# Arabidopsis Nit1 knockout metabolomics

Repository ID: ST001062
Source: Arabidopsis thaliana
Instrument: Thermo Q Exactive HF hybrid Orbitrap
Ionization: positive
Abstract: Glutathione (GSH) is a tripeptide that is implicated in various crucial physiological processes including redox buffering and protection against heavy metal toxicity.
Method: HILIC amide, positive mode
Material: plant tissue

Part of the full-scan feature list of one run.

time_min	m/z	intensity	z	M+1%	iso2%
4.29	84.0445	1.5e6	-	-	-
4.29	225.1123	1.4e6	1	15	-
4.29	243.1229	1.2e6	1	13	-
4.29	236.1130	1.1e6	-	-	-
4.29	405.2318	9.4e5	-	-	-
4.30	131.0493	2.4e6	1	13	-
4.30	191.1028	1.5e6	1	9	-
4.30	782.5695	1.5e6	1	46	-
4.30	319.1292	1.2e6	-	-	-
4.30	236.0766	1.0e6	1	9	-
4.30	261.1337	9.4e5	-	-	-
4.32	780.5541	1.8e6	1	54	-
4.32	84.0445	1.4e6	-	-	-
4.33	758.5697	1.4e6	1	52	26
4.33	136.0619	1.3e6	-	-	-
4.34	144.9823	5.0e6	-	-	-
4.34	404.2283	4.9e6	-	-	-
4.34	163.0755	4.7e6	-	-	-
4.34	131.0493	2.6e6	-	-	-
4.34	118.0652	1.9e6	-	-	-
4.34	211.0968	1.1e6	1	11	-
4.34	778.5389	9.9e5	1	55	-
4.35	268.1395	4.9e6	1	11	-
4.35	291.1740	2.8e6	1	14	5
4.35	161.0598	1.5e6	1	13	-
4.37	566.1874	9.4e5	-	-	-
4.37	291.2361	2.2e6	1	14	-
4.37	756.5541	1.3e6	1	45	-
4.40	127.0391	3.0e6	-	-	-
4.40	318.1551	2.3e6	1	18	-
4.40	321.1449	1.5e6	1	20	-
4.40	61.0399	1.1e6	-	-	-
4.40	106.0500	9.2e5	-	-	-
4.40	540.2446	3.2e6	1	31	7
4.40	219.1018	1.4e6	1	17	-
4.40	311.0741	1.3e6	1	19	-
4.40	289.0688	1.2e6	1	14	8
4.43	88.0758	3.8e6	-	-	-
4.43	194.1542	1.4e6	-	-	-
4.44	84.0445	1.4e6	-	-	-
4.44	61.0399	1.3e6	-	-	-
4.46	137.0590	1.5e6	1	7	-
4.48	111.0554	1.4e6	1	7	-
4.49	146.0635	5.1e6	-	-	-
4.49	144.9823	4.5e6	-	-	-
4.49	257.1134	1.8e6	1	13	-
4.49	286.1288	1.6e6	1	14	-
4.49	538.2289	1.4e6	1	29	-
4.49	92.0370	1.2e6	-	-	-
4.51	144.0657	5.9e6	1	7	-
4.51	126.0551	2.2e6	1	6	-
4.52	74.0965	9.2e5	-	-	-
4.53	88.0758	3.6e6	-	-	-
4.54	61.0399	1.3e6	-	-	-
4.54	282.0976	9.9e5	-	-	-
4.55	118.0652	2.0e6	-	-	-
4.57	130.1592	3.4e6	1	10	-
4.57	166.0725	2.4e6	1	8	-
4.58	317.0637	2.9e6	1	13	6
4.59	280.1394	1.3e6	-	-	-
4.59	301.0898	1.0e6	-	-	-
4.60	279.1078	1.6e6	1	13	-
4.60	117.0547	1.3e6	-	-	-
4.60	146.0635	4.7e6	-	-	-
4.60	150.0776	1.6e6	-	-	-
4.60	221.1209	9.9e5	1	14	-
4.62	118.0652	2.0e6	-	-	-
4.63	296.1344	7.1e6	1	11	-
4.63	181.0531	1.0e6	-	-	-
4.63	305.1001	2.2e6	-	-	-
4.63	379.0962	2.1e6	1	23	-
4.64	289.1261	3.4e6	1	12	-
4.65	267.1442	8.3e6	1	10	2
4.65	284.1707	7.3e6	1	11	-
4.65	319.0793	2.3e6	1	13	-
4.65	162.0551	2.3e6	-	-	-
4.65	87.0806	2.2e6	1	6	-
4.65	233.0593	1.9e6	1	9	-
4.65	294.1186	9.6e5	-	-	-
4.66	404.1919	5.7e6	1	19	3
4.66	144.9823	4.8e6	-	-	-
4.66	210.0611	4.0e6	1	6	-
4.66	88.0758	3.8e6	-	-	-
4.66	230.1391	2.3e6	1	11	-
4.66	145.0497	1.8e6	-	-	-
4.66	180.0868	1.7e6	1	6	-
4.66	303.1055	1.6e6	1	15	-
4.66	361.1973	1.4e6	1	17	-
4.66	85.0285	1.4e6	-	-	-
4.66	275.0531	1.3e6	-	-	-
4.66	197.0810	1.2e6	-	-	-
4.66	163.0603	1.1e6	-	-	-
4.66	147.0765	1.0e6	-	-	-
4.66	101.0599	1.0e6	-	-	-
4.66	318.1550	9.4e5	-	-	-
4.66	127.0391	9.3e5	-	-	-
4.66	320.1343	9.2e5	-	-	-
4.66	503.3221	1.9e6	-	-	-
4.66	237.0972	1.8e6	-	-	-
4.66	259.0791	1.7e6	-	-	-
4.66	225.1123	1.1e6	1	13	-
4.66	119.0705	9.8e5	-	-	-
4.69	99.0442	3.8e6	1	7	-
4.69	255.1271	1.0e6	-	-	-
4.69	540.2447	2.6e6	1	27	-
4.69	278.1238	2.3e6	-	-	-
4.69	436.1230	1.1e6	-	-	-
4.69	503.2432	1.0e6	-	-	-
4.69	637.4103	9.6e5	1	41	-
4.70	138.1279	3.2e6	1	9	-
4.70	218.1034	2.7e6	1	10	11
4.70	219.1017	1.3e6	-	-	-
4.71	130.0500	5.4e6	-	-	-
4.73	118.0820	5.4e6	1	8	-
4.73	377.1752	1.9e6	-	-	-
4.73	116.0792	1.3e6	-	-	-
4.73	304.2062	9.8e5	-	-	-
4.74	124.0394	8.0e6	-	-	-
4.74	348.2022	2.4e6	1	16	-
4.74	478.1240	2.3e6	1	20	-
4.74	308.1320	1.4e6	1	17	-
4.74	464.2799	1.1e6	1	28	-
4.74	186.1491	1.1e6	-	-	-
4.75	100.0760	7.8e6	-	-	-
4.75	105.1105	4.3e6	-	-	-
4.75	99.0442	3.1e6	-	-	-
4.75	378.1765	1.5e6	1	21	-
4.75	286.1288	1.1e6	-	-	-
4.75	117.0629	9.6e5	-	-	-
4.76	142.0864	4.0e6	1	9	-
4.76	399.2170	2.8e6	1	16	-
4.76	306.1009	2.8e6	-	-	-
4.76	293.0992	1.5e6	-	-	-
4.76	361.1974	1.2e6	1	21	-
4.76	343.2959	1.1e6	1	26	-
4.76	60.0811	9.3e5	-	-	-
4.78	158.0272	5.2e6	1	7	-
4.78	224.0920	2.7e6	1	13	-
4.78	141.0005	2.0e6	-	-	-
4.78	142.0864	3.7e6	1	9	-
4.78	121.0860	3.3e6	-	-	-
4.78	267.0979	2.4e6	-	-	-
4.78	137.0459	1.6e6	-	-	-
4.79	305.1210	6.7e6	-	-	-
4.79	321.0950	5.0e6	-	-	-
4.79	118.0652	2.3e6	-	-	-
4.79	328.1969	1.7e6	-	-	-
4.79	366.2126	1.3e6	1	16	-
4.79	275.0531	1.2e6	1	8	-
4.79	200.0920	1.1e6	-	-	-
4.79	259.0793	1.1e6	-	-	-
4.80	103.0578	1.4e6	-	-	-
4.80	104.1029	1.1e6	-	-	-
4.82	88.0758	3.7e6	-	-	-
4.82	392.0746	2.0e6	1	19	-
4.84	121.0860	4.6e6	1	6	-
4.84	61.0399	1.3e6	-	-	-
4.84	171.0653	1.2e6	1	12	-
4.84	376.1006	1.2e6	-	-	-
4.84	327.1765	9.7e5	1	17	-
4.85	409.1473	3.8e6	1	20	-
4.85	570.2188	2.9e6	1	27	5
4.85	352.1606	2.7e6	-	-	-
4.85	113.1636	1.9e6	-	-	-
4.85	350.1450	1.4e6	1	25	-
4.85	102.1279	7.3e6	-	-	-
4.86	373.1285	4.1e6	1	23	-
4.86	355.1180	1.3e6	1	29	-
4.87	284.1706	3.9e6	1	13	-
4.87	124.0870	1.1e6	-	-	-
4.88	267.1441	2.9e6	1	13	-
4.88	305.1001	2.5e6	-	-	-
4.88	354.1761	1.8e6	1	15	-
4.88	289.1260	2.7e6	1	14	-
4.88	720.5544	1.7e6	-	-	-
4.89	88.0758	3.8e6	-	-	-
4.89	114.0663	3.5e6	1	4	-
4.89	86.0965	9.8e5	-	-	-
4.90	433.1133	4.6e6	1	24	5
4.90	287.0552	9.2e5	1	17	-
4.93	207.1053	3.2e6	1	9	5
4.93	326.1238	3.1e6	1	16	-
4.93	113.1635	2.2e6	-	-	-
4.93	176.1105	2.0e6	1	9	-
4.93	600.2291	1.5e6	1	27	-
4.94	371.1453	6.9e6	1	18	3
4.94	100.1122	5.7e6	1	7	-
4.94	192.0657	4.5e6	1	10	-
4.94	231.1341	2.1e6	1	13	-
4.94	146.0602	1.8e6	1	10	-
4.94	189.0946	1.7e6	1	9	-
4.94	207.0655	1.5e6	1	12	-
4.94	83.0605	1.0e6	-	-	-
4.95	342.1762	9.2e5	-	-	-
4.95	516.1803	2.2e6	1	32	-
4.95	156.1021	1.3e6	1	10	-
4.96	153.1275	3.2e6	1	14	-
4.96	124.1122	2.7e6	-	-	-
4.96	204.0877	2.3e6	-	-	-
4.96	481.1347	1.8e6	1	20	-
4.96	308.1327	1.3e6	-	-	-
4.96	142.0976	1.2e6	-	-	-
4.96	92.0370	1.1e6	-	-	-
4.96	464.1081	1.0e6	-	-	-
4.97	314.1811	2.4e6	1	12	-
4.97	104.1259	1.8e6	-	-	-
4.97	177.0660	1.4e6	-	-	-
4.98	88.0758	3.4e6	-	-	-
5.00	102.8209	3.1e6	-	-	-
5.00	105.4165	3.2e6	-	-	-
5.00	420.1484	9.7e5	-	-	-
5.01	138.1278	4.0e6	-	-	-
5.01	218.1034	3.9e6	-	-	-
5.02	478.1239	3.9e6	-	-	-
5.02	104.3994	3.1e6	-	-	-
5.02	103.8151	2.7e6	-	-	-
5.02	60.0810	2.0e6	-	-	-
5.02	105.4180	1.5e6	-	-	-
5.02	207.2069	1.4e6	-	-	-
5.03	102.8220	2.8e6	-	-	-
5.03	416.4232	2.0e6	-	-	-
5.03	416.4426	1.9e6	-	-	-
5.04	104.1170	2.6e6	-	-	-
5.04	108.1321	1.4e6	-	-	-
5.05	373.1286	3.9e6	1	22	-
5.06	70.0652	4.1e6	-	-	-
5.06	474.2337	1.9e6	1	27	-
5.06	355.1180	1.3e6	-	-	-
5.06	83.0605	1.0e6	-	-	-
5.07	364.1718	3.9e6	1	10	-
5.07	144.9823	3.1e6	-	-	-
5.07	377.1608	2.9e6	1	17	-
5.07	399.2163	2.5e6	1	17	-
5.07	393.1348	2.3e6	-	-	-
5.07	400.2367	2.1e6	1	22	-
5.07	661.2432	1.7e6	1	25	-
5.07	600.2291	1.3e6	1	40	-
5.08	194.1293	7.6e6	-	-	-
5.08	356.1822	6.8e6	1	10	6
5.08	146.9804	1.6e6	-	-	-
5.08	366.1957	1.6e6	-	-	-
5.08	72.0809	9.7e5	-	-	-
5.08	195.1218	3.6e6	1	13	-
5.09	175.1153	3.6e6	1	9	-
5.09	154.0724	1.1e6	-	-	-
5.09	466.2187	1.1e6	1	31	-
5.10	116.0707	4.4e6	-	-	-
5.10	130.0652	3.9e6	-	-	-
5.10	357.1737	1.7e6	1	24	-
5.10	142.0976	1.1e6	-	-	-
5.10	302.1964	1.1e6	-	-	-
5.10	111.0918	1.1e6	-	-	-
5.11	433.1133	2.6e6	1	27	-
5.11	516.1805	2.0e6	1	30	-
5.11	124.0871	1.1e6	-	-	-
5.12	70.0653	7.3e6	-	-	-
5.12	140.0707	6.4e6	1	9	-
5.12	116.0707	5.7e6	1	7	-
5.12	176.1106	4.4e6	1	4	-
5.12	159.0784	1.0e6	-	-	-
5.13	88.0758	3.2e6	1	4	-
5.13	196.0463	3.0e6	1	5	9
5.13	280.1182	9.1e5	-	-	-
5.14	100.0759	7.4e6	-	-	-
5.14	513.1326	2.2e6	-	-	-
5.14	117.0574	2.6e6	-	-	-
5.14	92.0370	1.2e6	-	-	-
5.15	204.0875	2.6e6	1	5	-
5.15	124.1122	2.6e6	1	13	-
5.15	481.1346	2.5e6	1	18	12
5.16	464.1082	1.5e6	1	15	-
5.16	117.0574	2.6e6	-	-	-
5.16	249.1157	2.1e6	1	11	-
5.16	353.1713	1.8e6	1	25	-
5.18	293.1167	4.8e6	1	11	4
5.18	301.1397	2.0e6	1	14	-
5.20	212.1130	1.8e6	-	-	-
5.20	163.0603	1.3e6	-	-	-
5.20	506.1660	2.6e6	1	27	-
5.20	326.1236	1.2e6	1	17	-
5.21	191.1431	2.5e6	1	15	-
5.21	209.1538	1.9e6	1	11	-
5.21	420.2232	1.4e6	1	20	-
5.21	525.3637	1.2e6	1	34	-
5.21	137.0962	9.5e5	-	-	-
5.22	302.1237	6.5e6	-	-	-
5.22	457.2071	2.7e6	1	26	7
5.22	208.0827	2.3e6	1	8	-
5.22	370.1355	2.2e6	1	15	-
5.22	284.1342	1.7e6	-	-	-
5.22	474.2337	1.5e6	1	27	-
5.22	133.1012	1.4e6	1	10	21
5.22	254.0847	8.1e6	1	14	4
5.22	416.1376	7.7e6	1	21	-
5.22	132.0478	5.4e6	1	6	-
5.22	520.3401	3.4e6	1	30	-
5.22	513.1204	1.3e6	1	16	-
5.23	213.0364	5.9e6	1	5	9
5.24	308.1342	8.4e6	1	14	3
5.24	162.0550	4.0e6	-	-	-
5.24	88.0758	3.5e6	-	-	-
5.24	252.0902	1.9e6	-	-	-
5.25	270.1550	8.2e6	1	9	-
5.25	202.1803	3.2e6	-	-	-
5.25	73.0649	1.9e6	-	-	-
5.25	166.0725	1.8e6	-	-	-
5.25	85.0285	1.3e6	-	-	-
5.25	560.2876	1.2e6	-	-	-
5.25	127.0391	2.8e6	1	8	-
5.25	145.0496	1.5e6	1	7	-
5.26	205.0432	8.0e6	1	7	4
5.26	117.0574	6.3e6	1	8	-
5.26	177.0482	4.5e6	1	11	6
5.26	289.0920	4.2e6	1	15	2
5.26	558.1911	4.2e6	1	37	-
5.26	368.2282	3.8e6	1	16	-
5.26	319.1444	3.1e6	1	20	-
5.26	518.3247	2.3e6	1	25	-
5.26	147.0554	2.2e6	-	-	-
5.26	189.0482	2.1e6	1	13	-
5.26	381.1120	2.0e6	1	22	-
5.26	162.0373	9.2e5	-	-	-
5.27	513.1332	4.8e6	1	20	7
5.27	96.0445	2.2e6	-	-	-
5.27	99.7784	1.9e6	-	-	-
5.27	145.0524	1.4e6	1	7	-
5.27	99.7805	1.2e6	-	-	-
5.27	132.0445	1.0e6	-	-	-
5.27	219.0590	1.0e6	-	-	-
5.27	144.0684	1.0e6	-	-	-
5.28	448.1817	1.9e6	1	20	-
5.28	404.1950	9.1e5	1	19	-
5.30	162.0948	8.3e6	1	7	5
5.30	324.1477	3.6e6	1	14	6
5.30	193.0896	1.4e6	-	-	-
5.30	383.2181	1.2e6	1	20	-
5.30	269.1021	1.2e6	1	13	-
5.31	96.0445	6.3e6	1	5	-
5.31	428.1602	9.4e5	1	19	-
5.31	88.0758	3.7e6	-	-	-
5.31	102.1279	3.7e6	-	-	-
5.31	350.1271	1.1e6	-	-	-
5.32	118.0652	2.4e6	-	-	-
5.32	110.0965	2.1e6	-	-	-
5.32	190.0720	1.9e6	-	-	-
5.32	467.1193	1.8e6	1	16	-
5.32	314.1811	1.6e6	1	16	-
5.32	68.1296	1.5e6	-	-	-
5.32	394.2076	1.4e6	1	21	-
5.32	188.1282	1.2e6	1	14	-
5.32	560.2871	9.2e5	1	14	-
5.32	225.1486	9.1e5	1	16	-
5.33	169.2572	5.9e6	1	4	-
5.33	287.1241	4.1e6	1	11	-
5.33	346.1500	3.6e6	1	14	-
5.33	86.1356	1.9e6	1	10	-
5.33	66.1155	1.7e6	-	-	-
5.34	513.1210	5.7e6	1	24	8
5.34	520.3403	4.9e6	1	27	-
5.34	170.1401	2.2e6	-	-	-
5.34	496.0932	1.9e6	1	19	-
5.34	88.0758	3.7e6	-	-	-
5.34	516.1716	2.2e6	1	23	-
5.34	294.0975	2.0e6	1	18	-
5.35	496.3403	3.6e6	1	25	-
5.36	88.0507	1.1e6	-	-	-
5.37	464.2131	3.4e6	1	20	-
5.37	239.1504	1.1e6	-	-	-
5.37	518.3247	3.1e6	1	28	-
5.37	303.1054	1.5e6	1	12	-
5.37	174.1127	1.1e6	1	12	-
5.38	298.1500	6.1e6	1	12	2
5.38	88.0758	4.8e6	-	-	-
5.38	81.0448	4.5e6	1	5	-
5.38	232.1295	2.1e6	1	11	-
5.39	807.3454	2.0e6	1	42	14
5.40	134.0813	6.5e6	1	5	-
5.40	144.0657	1.7e6	-	-	-
5.40	252.1089	9.6e5	-	-	-
5.41	310.1475	7.0e6	1	15	4
5.41	220.1083	1.1e6	-	-	-
5.41	247.0750	9.8e5	1	13	-
5.42	380.0464	1.4e6	-	-	-
5.42	703.1489	1.3e6	-	-	-
5.43	363.0689	4.2e6	1	17	-
5.44	234.1239	1.9e6	-	-	-
5.44	103.0543	1.1e6	-	-	-
5.46	175.0392	7.5e6	1	10	-
5.46	499.1055	7.2e6	1	19	6
5.46	399.1402	6.8e6	1	18	-
5.46	147.0442	5.8e6	1	12	-
5.46	119.0492	3.9e6	-	-	-
5.46	91.0543	3.7e6	-	-	-
5.46	340.0791	3.1e6	-	-	-
5.46	482.0789	2.7e6	-	-	-
5.46	366.1776	2.0e6	-	-	-
5.46	531.1284	1.9e6	-	-	-
5.46	414.1617	1.9e6	-	-	-
5.46	191.0486	1.9e6	-	-	-
5.46	225.0759	1.7e6	-	-	-
